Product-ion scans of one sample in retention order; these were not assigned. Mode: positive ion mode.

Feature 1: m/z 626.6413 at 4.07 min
data <- data.frame(mass_to_charge = c(80.0530, 89.0605, 124.0823, 133.0886, 144.0809, 166.0902, 177.1133, 188.1061, 199.1308, 210.1172, 221.1375, 243.1531, 245.9384, 290.9346, 302.1904, 394.9777, 495.0220, 541.0071, 623.0393, 623.3030, 624.0368, 625.0370),
  rel_int = c(53, 252, 97, 161, 59, 43, 105, 62, 52, 47, 46, 48, 51, 39, 48, 69, 40, 56, 999, 40, 353, 60))

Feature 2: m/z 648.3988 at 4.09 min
data <- data.frame(mass_to_charge = c(87.0444, 89.0605, 102.0675, 117.0902, 131.0696, 133.0876, 146.0928, 155.1012, 159.1044, 166.0902, 177.1147, 188.1035, 210.1193, 221.1404, 232.1322, 243.1552, 254.1429, 270.8355, 335.6728, 337.1092, 419.2275, 635.3801),
  rel_int = c(181, 932, 334, 164, 107, 999, 262, 249, 134, 325, 643, 141, 276, 350, 206, 130, 269, 119, 99, 497, 99, 150))

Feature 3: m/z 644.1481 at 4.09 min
data <- data.frame(mass_to_charge = c(80.0523, 89.0600, 102.0673, 113.0586, 124.0834, 133.0883, 134.0888, 144.0809, 146.0954, 155.0999, 168.1102, 177.1143, 178.1195, 221.1384, 232.1338, 243.1537, 265.1663, 340.7286, 355.1692, 397.2299, 531.3149, 549.3370),
  rel_int = c(175, 999, 328, 100, 179, 999, 104, 147, 212, 365, 345, 742, 155, 304, 104, 247, 173, 98, 114, 108, 106, 120))

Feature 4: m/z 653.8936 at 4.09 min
data <- data.frame(mass_to_charge = c(80.0563, 87.0433, 89.0602, 102.0669, 124.0836, 133.0872, 144.0771, 146.0961, 155.0992, 166.0948, 168.1098, 175.1028, 177.1132, 188.1056, 199.1273, 221.1424, 243.1587, 263.1372, 265.1699, 309.1901, 337.1047, 338.1160),
  rel_int = c(192, 163, 513, 215, 298, 999, 161, 231, 198, 133, 193, 110, 763, 231, 113, 166, 144, 115, 236, 108, 422, 263))

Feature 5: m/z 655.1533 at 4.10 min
data <- data.frame(mass_to_charge = c(80.0537, 87.0444, 89.0598, 102.0691, 115.0754, 117.0919, 124.0803, 131.0715, 133.0871, 134.0930, 146.0958, 155.0984, 166.0941, 177.1147, 191.7902, 199.0977, 199.1267, 221.1425, 265.1727, 307.1829, 316.8562, 353.2109),
  rel_int = c(183, 396, 814, 314, 105, 136, 207, 101, 600, 159, 353, 207, 153, 999, 116, 103, 233, 465, 250, 105, 114, 95))

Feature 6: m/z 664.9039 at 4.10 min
data <- data.frame(mass_to_charge = c(80.0555, 87.0437, 89.0593, 102.0675, 124.0816, 133.0866, 146.0953, 155.1004, 166.0919, 177.1154, 178.1185, 190.1220, 199.1000, 199.1311, 210.1154, 221.1417, 243.1555, 298.1727, 301.1594, 302.1605, 339.1803, 379.1696),
  rel_int = c(427, 179, 688, 297, 615, 938, 286, 293, 229, 999, 211, 198, 184, 198, 204, 579, 288, 204, 895, 179, 182, 288))

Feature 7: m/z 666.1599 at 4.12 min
data <- data.frame(mass_to_charge = c(87.0431, 89.0598, 102.0682, 111.0742, 124.0834, 133.0864, 135.0971, 146.0954, 155.0997, 166.0887, 168.1122, 177.1129, 221.1401, 243.1595, 301.1571, 302.1679, 309.1970, 346.1945, 379.1690, 381.1795, 498.0754, 657.3625),
  rel_int = c(228, 812, 382, 127, 191, 999, 141, 382, 316, 171, 180, 965, 405, 250, 471, 121, 209, 141, 187, 127, 112, 159))

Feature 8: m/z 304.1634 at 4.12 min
data <- data.frame(mass_to_charge = c(120.1638, 124.0778, 136.1127, 148.0774, 149.0825, 165.0672, 166.0879, 171.9310, 187.0531, 199.1760, 203.0577, 214.1214, 238.1353, 253.1369, 265.1621, 273.1207, 273.1602, 275.1378, 281.0541, 281.1330, 291.1753, 292.1785),
  rel_int = c(89, 174, 122, 999, 177, 105, 595, 112, 89, 102, 99, 128, 95, 122, 108, 164, 631, 89, 95, 99, 414, 122))

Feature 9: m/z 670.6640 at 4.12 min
data <- data.frame(mass_to_charge = c(80.0537, 89.0586, 117.0917, 124.0824, 133.0869, 134.8782, 146.0945, 166.0854, 175.0953, 177.0782, 177.1132, 190.1244, 196.0904, 199.1273, 205.1418, 210.1211, 221.1367, 227.1185, 244.1284, 265.1665, 522.5892, 572.7328),
  rel_int = c(141, 439, 149, 451, 999, 123, 287, 195, 187, 141, 766, 247, 123, 218, 175, 144, 258, 126, 190, 129, 129, 129))

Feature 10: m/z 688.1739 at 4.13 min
data <- data.frame(mass_to_charge = c(87.0424, 89.0609, 102.0672, 113.0587, 124.0826, 131.0694, 133.0876, 146.0928, 155.0996, 161.1244, 166.0938, 168.1101, 177.1133, 178.1151, 199.1295, 212.1348, 219.1191, 221.1411, 243.1527, 265.1657, 309.1494, 309.1892),
  rel_int = c(166, 999, 150, 132, 150, 178, 526, 130, 259, 125, 152, 171, 651, 134, 264, 111, 112, 291, 121, 134, 109, 128))

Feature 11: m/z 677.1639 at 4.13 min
data <- data.frame(mass_to_charge = c(80.0562, 89.0574, 102.0687, 133.0868, 134.0887, 146.0955, 155.1035, 168.1080, 175.0963, 177.1143, 190.1225, 199.1222, 210.1202, 212.1470, 219.1233, 221.1397, 243.1572, 251.0790, 350.7249, 353.2191, 365.1341, 394.2095),
  rel_int = c(148, 613, 587, 826, 131, 633, 219, 301, 153, 999, 190, 219, 136, 207, 145, 329, 309, 167, 142, 173, 159, 128))

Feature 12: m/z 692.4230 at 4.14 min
data <- data.frame(mass_to_charge = c(80.0550, 87.0443, 89.0594, 102.0665, 113.0593, 115.0731, 117.0927, 124.0831, 133.0877, 146.0942, 155.0991, 175.0977, 177.1155, 188.1069, 203.1311, 210.1171, 221.1384, 232.1300, 252.1536, 257.1325, 265.1599, 286.1942),
  rel_int = c(149, 385, 577, 197, 128, 242, 149, 202, 664, 207, 319, 157, 999, 215, 128, 244, 476, 175, 114, 154, 189, 175))

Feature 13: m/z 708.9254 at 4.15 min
data <- data.frame(mass_to_charge = c(80.0552, 87.0470, 89.0592, 102.0667, 124.0784, 133.0868, 134.0907, 155.1011, 166.0895, 168.1081, 177.1127, 199.1241, 210.1212, 221.1370, 234.1467, 243.1571, 265.1702, 298.1716, 309.1714, 692.9042, 703.1661, 706.6982),
  rel_int = c(74, 168, 999, 117, 226, 491, 108, 105, 124, 132, 467, 197, 77, 200, 74, 114, 123, 105, 74, 77, 85, 77))

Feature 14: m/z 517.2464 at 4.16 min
data <- data.frame(mass_to_charge = c(95.0466, 135.1143, 151.0788, 166.0856, 171.1083, 183.1187, 185.0953, 196.0848, 217.0810, 219.1043, 245.1220, 249.1154, 283.1335, 297.1522, 369.2127, 379.2000, 381.1668, 397.2026, 421.2062, 439.2132, 440.2164, 517.2521),
  rel_int = c(173, 140, 125, 129, 207, 152, 163, 125, 117, 130, 398, 294, 194, 122, 119, 240, 119, 322, 414, 619, 167, 999))

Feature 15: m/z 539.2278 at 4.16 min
data <- data.frame(mass_to_charge = c(87.0466, 89.0557, 102.0685, 133.0859, 134.0907, 175.1046, 177.1136, 204.0731, 232.1150, 240.0928, 285.1092, 290.8900, 359.7451, 413.2545, 448.0237, 495.1974, 496.3199, 529.5995, 536.4092, 537.2621, 537.2972, 539.2272),
  rel_int = c(91, 65, 52, 185, 48, 62, 107, 62, 76, 48, 46, 49, 51, 51, 46, 49, 46, 65, 54, 63, 65, 999))

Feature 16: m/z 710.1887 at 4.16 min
data <- data.frame(mass_to_charge = c(80.0488, 87.0430, 89.0586, 102.0713, 117.0879, 124.0812, 131.0715, 133.0862, 144.0810, 146.0946, 155.0962, 168.1103, 177.1133, 199.1296, 219.1260, 221.1397, 232.1319, 233.7893, 243.1563, 257.8294, 283.1744, 353.2202),
  rel_int = c(97, 168, 709, 204, 144, 176, 219, 633, 95, 215, 112, 129, 999, 361, 136, 368, 288, 139, 181, 112, 93, 103))

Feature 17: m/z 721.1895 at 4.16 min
data <- data.frame(mass_to_charge = c(80.0532, 87.0441, 89.0591, 102.0674, 107.0707, 124.0816, 133.0868, 146.0958, 155.1015, 168.1076, 175.0973, 177.1126, 188.1035, 190.1211, 199.1267, 210.1178, 221.1406, 232.1293, 243.1577, 265.1645, 309.1952, 344.1684),
  rel_int = c(296, 161, 979, 343, 184, 485, 989, 300, 152, 305, 125, 999, 236, 157, 137, 144, 489, 146, 144, 234, 271, 129))

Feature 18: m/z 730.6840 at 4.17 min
data <- data.frame(mass_to_charge = c(80.0539, 89.0596, 102.0677, 117.0941, 124.0810, 133.0864, 134.0914, 146.0943, 155.0973, 166.0912, 168.1089, 177.1144, 190.1245, 199.1258, 221.1402, 232.1350, 254.1411, 265.1628, 309.1917, 435.2228, 701.3895, 728.4437),
  rel_int = c(164, 999, 199, 124, 214, 992, 93, 147, 104, 174, 270, 736, 88, 374, 288, 104, 149, 257, 107, 107, 107, 87))

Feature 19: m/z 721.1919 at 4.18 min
data <- data.frame(mass_to_charge = c(80.0538, 87.0425, 89.0578, 102.0666, 107.0702, 117.0911, 124.0806, 133.0863, 146.0934, 155.1018, 175.0966, 177.1122, 178.1164, 188.1064, 190.1216, 199.1255, 212.1350, 221.1405, 243.1570, 265.1672, 280.1538, 300.1893),
  rel_int = c(288, 203, 999, 285, 163, 121, 382, 800, 318, 283, 225, 897, 143, 201, 145, 334, 117, 259, 261, 215, 119, 163))

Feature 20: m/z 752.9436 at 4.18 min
data <- data.frame(mass_to_charge = c(80.0535, 87.0447, 89.0604, 102.0670, 124.0843, 133.0855, 144.0779, 155.0986, 164.1071, 166.0909, 168.1119, 177.1122, 188.1041, 199.1281, 212.1356, 221.1397, 254.1452, 265.1642, 343.1700, 750.4580, 750.7206, 752.9484),
  rel_int = c(123, 141, 735, 350, 148, 999, 152, 116, 158, 172, 144, 375, 150, 196, 144, 233, 154, 174, 106, 119, 104, 168))

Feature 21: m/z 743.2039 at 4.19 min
data <- data.frame(mass_to_charge = c(87.0434, 89.0590, 102.0678, 117.0908, 124.0806, 133.0857, 146.0947, 155.0981, 168.1052, 175.0946, 177.1133, 188.1014, 190.1201, 199.1246, 221.1385, 234.1447, 243.1547, 265.1649, 283.1724, 309.1923, 353.2210, 397.2433),
  rel_int = c(298, 786, 204, 174, 300, 999, 292, 218, 217, 87, 706, 146, 134, 104, 385, 80, 174, 185, 70, 110, 80, 68))

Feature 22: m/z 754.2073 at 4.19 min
data <- data.frame(mass_to_charge = c(80.0549, 87.0441, 89.0598, 102.0682, 117.0910, 124.0796, 133.0854, 144.0787, 146.0944, 155.0999, 168.1061, 177.1121, 190.1192, 199.1262, 221.1394, 232.1299, 243.1507, 254.1440, 265.1614, 751.4572, 751.9534, 752.6839),
  rel_int = c(143, 219, 917, 155, 195, 213, 999, 128, 124, 98, 197, 504, 129, 237, 537, 80, 73, 87, 94, 82, 74, 106))

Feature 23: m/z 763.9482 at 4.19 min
data <- data.frame(mass_to_charge = c(80.0544, 87.0431, 89.0587, 102.0673, 113.0611, 124.0811, 133.0856, 137.0659, 144.0784, 146.0932, 155.0975, 159.1036, 175.0966, 177.1137, 188.1038, 199.1317, 221.1131, 221.1430, 243.1518, 265.1667, 276.1500, 309.1896),
  rel_int = c(176, 134, 859, 403, 117, 210, 999, 134, 126, 169, 186, 117, 116, 976, 154, 181, 114, 250, 189, 296, 134, 138))

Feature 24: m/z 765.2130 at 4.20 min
data <- data.frame(mass_to_charge = c(80.0538, 87.0438, 89.0597, 102.0678, 117.0910, 124.0814, 133.0863, 144.0773, 146.0928, 155.1005, 168.1098, 175.0958, 177.1113, 190.1203, 199.1270, 212.1330, 221.1402, 243.1518, 265.1666, 309.1911, 353.2206, 763.6934),
  rel_int = c(135, 113, 744, 281, 149, 252, 999, 115, 242, 215, 184, 105, 737, 184, 256, 188, 368, 255, 223, 107, 104, 112))

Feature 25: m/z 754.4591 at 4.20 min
data <- data.frame(mass_to_charge = c(87.0455, 89.0587, 102.0672, 124.0835, 131.0705, 133.0851, 144.0745, 146.0934, 155.0973, 166.0890, 168.1041, 177.1127, 188.1015, 199.1287, 221.1342, 265.1678, 283.1742, 287.6861, 331.2083, 437.2420, 751.7042, 752.9409),
  rel_int = c(163, 999, 177, 201, 108, 902, 132, 91, 139, 88, 163, 754, 120, 209, 252, 225, 153, 94, 91, 96, 99, 86))

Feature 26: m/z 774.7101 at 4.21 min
data <- data.frame(mass_to_charge = c(80.0544, 87.0429, 89.0597, 102.0682, 117.0908, 124.0801, 133.0860, 134.0881, 144.0787, 146.0938, 155.1013, 168.1090, 177.1136, 199.1260, 221.1428, 243.1542, 254.1418, 265.1669, 276.1591, 309.1941, 617.3732, 769.4627),
  rel_int = c(89, 203, 999, 314, 78, 249, 807, 82, 158, 143, 190, 93, 529, 112, 275, 116, 74, 106, 78, 84, 79, 81))

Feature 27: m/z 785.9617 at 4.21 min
data <- data.frame(mass_to_charge = c(87.0430, 89.0589, 102.0667, 124.0765, 131.0691, 133.0863, 144.0789, 146.0958, 155.1000, 177.1132, 178.1155, 188.1031, 199.1244, 210.1138, 221.1410, 232.1302, 254.1442, 265.1661, 283.1750, 309.1929, 783.4751, 785.9601),
  rel_int = c(221, 558, 235, 148, 131, 999, 171, 141, 120, 654, 109, 111, 205, 108, 316, 203, 122, 102, 122, 146, 137, 242))

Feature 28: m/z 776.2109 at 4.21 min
data <- data.frame(mass_to_charge = c(80.0546, 87.0437, 89.0591, 102.0669, 117.0904, 124.0814, 133.0847, 134.0892, 144.0775, 146.0945, 155.1018, 166.0910, 175.0965, 177.1122, 188.0981, 190.1209, 199.1269, 221.1404, 265.1662, 287.1893, 397.2421, 776.2006),
  rel_int = c(101, 241, 999, 183, 147, 269, 874, 193, 223, 239, 263, 155, 118, 747, 105, 153, 171, 447, 271, 116, 115, 158))

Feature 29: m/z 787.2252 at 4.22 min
data <- data.frame(mass_to_charge = c(80.0537, 87.0440, 89.0587, 90.0631, 102.0671, 117.0900, 124.0810, 131.0719, 133.0852, 144.0779, 146.0938, 155.1012, 168.1062, 175.0973, 177.1113, 190.1202, 199.1260, 221.1393, 222.1393, 243.1498, 265.1663, 784.4508),
  rel_int = c(103, 163, 999, 76, 204, 80, 314, 86, 818, 115, 128, 271, 113, 132, 472, 201, 191, 290, 86, 184, 234, 83))

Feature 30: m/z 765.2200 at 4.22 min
data <- data.frame(mass_to_charge = c(80.0532, 87.0420, 89.0583, 124.0814, 133.0866, 134.0887, 146.0954, 155.0966, 168.1080, 177.1129, 212.1379, 221.1392, 234.1575, 243.1554, 300.8490, 309.1960, 397.2417, 573.3383, 623.3943, 646.3328, 698.1194, 762.7030),
  rel_int = c(396, 259, 733, 559, 999, 135, 135, 127, 158, 730, 233, 220, 114, 274, 142, 114, 150, 184, 116, 129, 137, 191))

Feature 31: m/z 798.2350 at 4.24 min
data <- data.frame(mass_to_charge = c(80.0533, 87.0428, 89.0591, 102.0674, 124.0805, 131.0706, 133.0850, 144.0774, 146.0960, 175.0976, 177.1119, 190.1204, 199.1256, 221.1394, 243.1534, 265.1638, 309.1945, 311.2075, 397.2433, 551.3140, 795.7161, 796.7115),
  rel_int = c(238, 274, 577, 534, 119, 82, 999, 107, 208, 83, 356, 120, 230, 408, 320, 363, 151, 94, 81, 79, 99, 143))

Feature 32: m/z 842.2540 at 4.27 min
data <- data.frame(mass_to_charge = c(80.0547, 87.0448, 89.0580, 102.0666, 117.0900, 124.0802, 131.0712, 133.0844, 134.0883, 146.0921, 155.1015, 161.1158, 168.1049, 175.0940, 177.1127, 199.1254, 212.1341, 221.1366, 232.1307, 243.1493, 265.1629, 309.1947),
  rel_int = c(149, 391, 856, 261, 150, 318, 144, 999, 151, 218, 170, 150, 145, 122, 571, 330, 96, 445, 141, 322, 119, 90))

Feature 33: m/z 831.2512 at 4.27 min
data <- data.frame(mass_to_charge = c(80.0536, 87.0445, 89.0585, 102.0682, 117.0932, 124.0806, 133.0854, 134.0893, 144.0792, 146.0945, 155.0990, 168.1066, 177.1095, 199.1249, 221.1405, 234.1440, 243.1505, 265.1642, 353.2182, 441.2685, 828.2046, 829.7229),
  rel_int = c(134, 331, 903, 148, 137, 290, 999, 106, 291, 158, 248, 110, 430, 113, 343, 103, 227, 270, 134, 100, 105, 97))

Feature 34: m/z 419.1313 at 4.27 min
data <- data.frame(mass_to_charge = c(89.0619, 111.0581, 116.0717, 163.0434, 221.1377, 222.8967, 230.9526, 288.1404, 307.3107, 329.0575, 332.1277, 332.9686, 355.0372, 361.0975, 374.0661, 389.0197, 389.0866, 391.0800, 404.1154, 405.1241, 411.7024, 419.1309),
  rel_int = c(164, 74, 65, 76, 70, 81, 79, 79, 74, 72, 76, 81, 68, 81, 89, 83, 430, 89, 146, 87, 70, 999))

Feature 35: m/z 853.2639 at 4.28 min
data <- data.frame(mass_to_charge = c(87.0431, 89.0587, 102.0675, 117.0903, 131.0681, 133.0854, 146.0948, 155.1009, 161.1175, 166.0884, 168.1064, 175.0967, 177.1115, 190.1191, 199.1255, 221.1366, 243.1533, 265.1655, 353.2185, 850.4947, 851.0051, 851.7321),
  rel_int = c(288, 567, 119, 296, 161, 898, 124, 219, 127, 106, 131, 152, 999, 147, 405, 519, 163, 220, 138, 123, 105, 168))

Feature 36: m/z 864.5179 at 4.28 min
data <- data.frame(mass_to_charge = c(80.0546, 87.0443, 89.0591, 102.0660, 124.0806, 133.0853, 144.0752, 146.0930, 161.1201, 168.1039, 177.1136, 188.1033, 199.1319, 221.1370, 243.1531, 265.1643, 309.1915, 439.2447, 861.5143, 862.0081, 862.7681, 863.0088),
  rel_int = c(150, 313, 977, 121, 348, 994, 263, 184, 152, 140, 999, 191, 209, 479, 409, 239, 211, 126, 142, 156, 193, 134))

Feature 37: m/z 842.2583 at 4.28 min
data <- data.frame(mass_to_charge = c(80.0562, 87.0435, 89.0585, 102.0717, 124.0796, 133.0858, 134.0896, 155.0993, 161.1192, 175.0919, 177.1119, 183.1223, 208.1371, 221.1398, 222.1389, 243.1530, 265.1654, 267.1255, 650.8875, 670.9694, 738.8384, 839.7554),
  rel_int = c(139, 350, 775, 112, 263, 999, 85, 130, 122, 139, 422, 91, 95, 242, 97, 194, 190, 89, 95, 110, 85, 83))

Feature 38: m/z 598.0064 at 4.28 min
data <- data.frame(mass_to_charge = c(87.0432, 89.0585, 102.0671, 117.0901, 124.0797, 133.0854, 144.0763, 146.0935, 155.0990, 166.0906, 168.1071, 177.1117, 188.1030, 190.1194, 199.1245, 210.1147, 221.1371, 232.1295, 243.1510, 251.0805, 254.1422, 265.1638),
  rel_int = c(160, 712, 251, 118, 259, 999, 287, 288, 133, 308, 117, 626, 290, 85, 126, 201, 226, 175, 100, 85, 179, 107))

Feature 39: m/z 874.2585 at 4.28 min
data <- data.frame(mass_to_charge = c(80.0529, 87.0440, 89.0587, 102.0661, 131.0688, 133.0853, 144.0769, 146.0926, 166.0904, 175.0990, 177.1108, 199.1262, 212.1338, 221.1393, 232.1273, 243.1536, 265.1666, 287.1779, 309.1892, 353.2136, 397.2479, 872.5172),
  rel_int = c(75, 99, 459, 245, 119, 999, 105, 97, 166, 125, 426, 146, 102, 417, 90, 123, 162, 155, 108, 84, 119, 90))

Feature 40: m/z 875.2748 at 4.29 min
data <- data.frame(mass_to_charge = c(80.0535, 87.0427, 89.0583, 102.0686, 117.0896, 124.0793, 131.0702, 133.0856, 146.0934, 155.0989, 161.1176, 168.1026, 177.1106, 199.1261, 221.1381, 243.1475, 265.1661, 287.1723, 309.1867, 494.2979, 871.5275, 872.7612),
  rel_int = c(125, 308, 399, 82, 157, 185, 97, 999, 138, 92, 104, 85, 380, 292, 696, 193, 204, 165, 148, 93, 86, 113))

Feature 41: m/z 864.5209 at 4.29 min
data <- data.frame(mass_to_charge = c(87.0463, 89.0585, 117.0909, 124.0807, 133.0845, 146.0899, 155.0983, 168.1039, 175.0948, 177.1107, 186.1182, 199.1016, 199.1240, 212.1341, 221.1397, 229.1299, 243.1551, 309.1669, 309.1987, 626.3612, 861.7639, 862.2592),
  rel_int = c(231, 928, 208, 337, 999, 186, 175, 95, 160, 858, 91, 117, 147, 123, 270, 99, 569, 104, 182, 93, 128, 158))

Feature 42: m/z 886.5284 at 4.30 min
data <- data.frame(mass_to_charge = c(87.0434, 89.0578, 102.0669, 124.0805, 133.0848, 134.0872, 144.0748, 146.0944, 155.1012, 175.0942, 177.1106, 190.1215, 199.1259, 212.1308, 221.1373, 243.1519, 265.1629, 309.1888, 397.2398, 882.7881, 883.7736, 884.7554),
  rel_int = c(349, 816, 105, 302, 999, 93, 180, 202, 208, 102, 550, 106, 214, 89, 318, 126, 166, 141, 99, 95, 144, 134))

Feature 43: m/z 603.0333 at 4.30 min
data <- data.frame(mass_to_charge = c(80.0535, 87.0429, 89.0585, 102.0665, 117.0910, 124.0800, 133.0853, 144.0761, 146.0933, 155.0989, 166.0896, 168.1065, 177.1116, 188.1031, 190.1206, 199.1252, 210.1163, 221.1379, 232.1286, 243.1508, 254.1446, 265.1644),
  rel_int = c(218, 172, 862, 260, 87, 364, 999, 151, 242, 198, 221, 121, 607, 223, 75, 167, 95, 275, 89, 85, 68, 91))

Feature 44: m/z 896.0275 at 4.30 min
data <- data.frame(mass_to_charge = c(80.0536, 87.0434, 89.0587, 102.0666, 117.0880, 124.0803, 133.0845, 137.0628, 144.0791, 146.0927, 161.1163, 166.0892, 168.1047, 175.0957, 177.1118, 199.1263, 221.1397, 232.1335, 243.1488, 265.1587, 353.2188, 896.0239),
  rel_int = c(223, 117, 677, 230, 229, 338, 999, 135, 151, 170, 129, 191, 131, 273, 914, 455, 324, 117, 317, 186, 165, 179))

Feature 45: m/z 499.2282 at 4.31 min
data <- data.frame(mass_to_charge = c(80.0535, 87.0448, 89.0593, 102.0665, 111.0711, 124.0805, 131.0713, 133.0834, 142.0922, 146.0930, 152.0732, 155.0974, 164.1017, 168.1054, 177.1111, 265.1595, 351.1935, 379.1878, 397.2004, 421.1989, 439.2134, 499.2258),
  rel_int = c(359, 161, 982, 336, 146, 484, 97, 999, 96, 299, 102, 138, 159, 258, 380, 122, 228, 184, 329, 167, 270, 826))

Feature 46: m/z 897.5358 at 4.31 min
data <- data.frame(mass_to_charge = c(80.0521, 87.0427, 89.0580, 102.0679, 117.0942, 124.0786, 133.0840, 144.0779, 146.0934, 168.1058, 175.0935, 177.1120, 199.1209, 212.1289, 221.1375, 243.1513, 893.5268, 894.5233, 894.7728, 895.0318, 895.2833, 895.7905),
  rel_int = c(184, 195, 820, 137, 82, 358, 999, 107, 285, 170, 177, 637, 101, 110, 286, 160, 95, 90, 90, 125, 92, 81))

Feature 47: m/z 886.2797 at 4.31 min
data <- data.frame(mass_to_charge = c(80.0536, 87.0420, 89.0586, 102.0681, 117.0891, 124.0788, 131.0690, 133.0845, 146.0941, 166.0825, 168.1047, 175.0920, 177.1103, 199.1274, 221.1394, 243.1508, 256.1553, 265.1629, 309.1868, 883.0330, 883.5347, 884.2869),
  rel_int = c(191, 241, 607, 145, 145, 278, 169, 999, 232, 166, 164, 191, 359, 202, 342, 241, 164, 232, 142, 127, 149, 149))

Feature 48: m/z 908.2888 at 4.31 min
data <- data.frame(mass_to_charge = c(87.0433, 89.0577, 102.0672, 124.0814, 133.0834, 144.0752, 155.0966, 168.1025, 177.1129, 199.1239, 221.1362, 229.9180, 243.1516, 318.2006, 371.2289, 529.3311, 591.3258, 904.5510, 905.5348, 905.7863, 906.0313, 906.5314),
  rel_int = c(203, 910, 531, 184, 999, 168, 208, 279, 777, 306, 268, 173, 641, 208, 160, 168, 195, 179, 157, 214, 165, 238))

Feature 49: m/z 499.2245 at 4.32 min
data <- data.frame(mass_to_charge = c(89.0575, 95.0474, 102.0652, 124.0793, 133.0830, 177.1096, 203.1019, 227.1101, 245.1167, 307.1632, 351.1517, 351.1900, 379.1841, 397.1928, 398.1997, 403.1837, 421.1918, 422.1978, 439.2051, 440.2100, 457.2159, 499.2245),
  rel_int = c(94, 104, 82, 77, 159, 61, 62, 62, 99, 71, 59, 91, 212, 292, 59, 86, 253, 96, 268, 82, 129, 999))

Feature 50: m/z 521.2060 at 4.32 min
data <- data.frame(mass_to_charge = c(80.0524, 87.0421, 89.0576, 102.0659, 107.0686, 111.0699, 117.0891, 124.0787, 131.0688, 133.0836, 134.0863, 146.0931, 155.0968, 168.1062, 177.1086, 188.1033, 190.1216, 199.1206, 210.1174, 221.1326, 232.1248, 521.2050),
  rel_int = c(420, 295, 999, 654, 79, 123, 97, 719, 79, 936, 85, 304, 245, 101, 610, 181, 120, 199, 92, 193, 90, 365))

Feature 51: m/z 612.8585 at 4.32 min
data <- data.frame(mass_to_charge = c(80.0522, 87.0422, 89.0575, 102.0656, 117.0883, 124.0788, 133.0836, 134.0869, 144.0746, 146.0918, 155.0973, 166.0883, 168.1041, 175.0927, 177.1093, 188.1000, 190.1189, 199.1225, 210.1140, 221.1348, 243.1479, 265.1609),
  rel_int = c(178, 187, 890, 269, 76, 406, 999, 62, 110, 354, 207, 126, 183, 66, 625, 75, 58, 170, 69, 241, 72, 77))

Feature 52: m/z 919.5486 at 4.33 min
data <- data.frame(mass_to_charge = c(87.0408, 89.0577, 117.0910, 124.0749, 133.0809, 146.0883, 155.0969, 175.0933, 177.1106, 199.1227, 221.1303, 232.1238, 243.1537, 265.1578, 309.1837, 397.2426, 419.2242, 709.4232, 915.8022, 917.2904, 917.7681, 918.0208),
  rel_int = c(244, 739, 220, 368, 999, 401, 194, 247, 314, 712, 284, 230, 194, 237, 197, 204, 190, 210, 214, 237, 317, 314))

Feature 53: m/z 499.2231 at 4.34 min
data <- data.frame(mass_to_charge = c(89.0576, 95.0471, 177.1084, 185.0888, 245.1099, 291.1703, 333.1815, 337.1782, 351.1873, 375.1953, 379.1856, 381.1601, 393.1976, 397.1954, 398.1960, 403.1859, 421.1949, 422.1989, 439.2025, 440.2099, 457.2157, 499.2227),
  rel_int = c(80, 80, 125, 61, 99, 67, 61, 62, 127, 58, 232, 62, 87, 348, 80, 131, 170, 70, 361, 96, 174, 999))

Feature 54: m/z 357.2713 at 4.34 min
data <- data.frame(mass_to_charge = c(81.0668, 91.0567, 105.0632, 107.0846, 109.0955, 119.0812, 133.0977, 135.1152, 145.0972, 147.1142, 149.1329, 159.1115, 161.1315, 167.1042, 175.1410, 181.1196, 195.1376, 201.1568, 207.1366, 215.1747, 321.2460, 357.2711),
  rel_int = c(49, 43, 58, 72, 65, 116, 127, 105, 56, 63, 57, 58, 78, 60, 47, 68, 73, 127, 58, 110, 62, 999))

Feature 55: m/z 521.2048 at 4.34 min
data <- data.frame(mass_to_charge = c(80.0514, 89.0575, 102.0648, 103.0710, 107.0672, 111.0720, 124.0799, 133.0830, 134.0867, 144.0736, 146.0913, 155.0957, 166.0848, 168.1027, 175.0866, 177.1085, 212.1312, 221.1348, 251.0799, 299.1404, 503.3269, 521.2041),
  rel_int = c(370, 929, 666, 85, 120, 106, 645, 999, 136, 103, 537, 399, 157, 103, 148, 816, 124, 181, 84, 101, 84, 638))

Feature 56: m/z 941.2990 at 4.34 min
data <- data.frame(mass_to_charge = c(87.0404, 89.0558, 113.0593, 117.0898, 124.0788, 133.0820, 161.1093, 177.1052, 188.1000, 190.1179, 221.1376, 234.1179, 265.1599, 309.1914, 353.2073, 357.2750, 573.1740, 936.9189, 937.2904, 938.5031, 939.0313, 939.7751),
  rel_int = c(171, 999, 180, 360, 140, 605, 195, 164, 161, 202, 369, 146, 425, 186, 155, 444, 133, 223, 149, 171, 267, 217))

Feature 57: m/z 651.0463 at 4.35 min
data <- data.frame(mass_to_charge = c(80.0521, 87.0417, 89.0573, 102.0656, 117.0879, 124.0783, 133.0829, 134.0872, 144.0753, 146.0912, 155.0972, 166.0869, 168.1030, 175.0938, 177.1091, 188.1005, 199.1219, 221.1356, 232.1271, 243.1470, 254.1385, 265.1617),
  rel_int = c(203, 228, 988, 312, 143, 425, 999, 108, 111, 372, 222, 194, 182, 100, 757, 161, 237, 320, 87, 154, 85, 135))

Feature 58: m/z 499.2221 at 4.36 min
data <- data.frame(mass_to_charge = c(80.0518, 87.0408, 89.0575, 102.0646, 124.0780, 133.0829, 144.0725, 155.0955, 157.0993, 173.0910, 177.1095, 210.1153, 232.1230, 245.1282, 351.1880, 361.1740, 379.1799, 397.1892, 398.2635, 421.1995, 439.1993, 499.2248),
  rel_int = c(500, 266, 977, 546, 621, 999, 312, 391, 160, 179, 662, 252, 201, 215, 163, 225, 472, 204, 293, 244, 187, 510))

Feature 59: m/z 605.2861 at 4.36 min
data <- data.frame(mass_to_charge = c(80.0527, 87.0419, 89.0564, 102.0659, 111.0716, 117.0873, 124.0792, 133.0835, 146.0902, 148.0716, 155.0955, 166.0851, 175.0909, 177.1080, 190.1190, 199.1225, 221.1340, 232.1261, 265.1616, 271.1396, 289.1481, 291.1702),
  rel_int = c(225, 114, 689, 314, 108, 120, 423, 999, 163, 95, 187, 476, 133, 660, 118, 159, 297, 143, 142, 204, 531, 194))

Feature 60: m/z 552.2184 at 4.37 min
data <- data.frame(mass_to_charge = c(80.0519, 87.0410, 89.0575, 102.0654, 124.0780, 133.0837, 144.0767, 146.0919, 155.0954, 166.0884, 168.1044, 175.0892, 177.1089, 199.1228, 221.1337, 265.1605, 413.2306, 431.2410, 493.1826, 511.1952, 529.2057, 530.2075),
  rel_int = c(231, 118, 999, 306, 425, 915, 176, 346, 206, 125, 100, 90, 669, 134, 215, 146, 145, 127, 114, 124, 508, 187))

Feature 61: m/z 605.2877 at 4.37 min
data <- data.frame(mass_to_charge = c(80.0521, 89.0573, 102.0655, 117.0872, 124.0788, 133.0838, 144.0749, 146.0931, 148.0771, 149.0784, 166.0861, 177.1099, 188.1012, 193.1102, 210.1148, 221.1343, 265.1639, 279.8174, 289.1532, 291.1631, 569.3035, 605.2903),
  rel_int = c(274, 834, 377, 220, 469, 999, 288, 288, 179, 153, 815, 691, 317, 180, 217, 325, 176, 146, 806, 527, 176, 217))

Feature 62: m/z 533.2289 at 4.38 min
data <- data.frame(mass_to_charge = c(89.0579, 102.0628, 124.0795, 125.0823, 133.0845, 144.0752, 146.0900, 152.0577, 175.0814, 177.1084, 188.1019, 199.1218, 210.1086, 215.1061, 237.1277, 249.1094, 271.1620, 337.1590, 369.2005, 429.2183, 515.2177, 533.2360),
  rel_int = c(701, 294, 428, 154, 999, 206, 286, 140, 159, 394, 209, 271, 167, 188, 138, 229, 140, 146, 200, 165, 142, 219))

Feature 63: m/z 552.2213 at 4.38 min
data <- data.frame(mass_to_charge = c(80.0541, 87.0419, 89.0584, 102.0640, 124.0791, 133.0846, 144.0763, 146.0914, 155.0957, 177.1112, 199.1221, 221.1332, 395.2281, 396.2216, 413.2315, 414.2279, 431.2468, 493.1820, 511.1958, 512.2003, 529.2062, 530.2112),
  rel_int = c(271, 150, 798, 304, 861, 770, 164, 324, 291, 717, 184, 191, 167, 190, 640, 154, 393, 278, 370, 151, 999, 276))

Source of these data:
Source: Homo sapiens
Instrument: impact
Run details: clinical group: healthy; extract: ethanol-water (9:1); time: day 6; material: feces; method: C18 reverse phase, ESI positive, Maxis Impact HD
Title: Malawi Legume Study
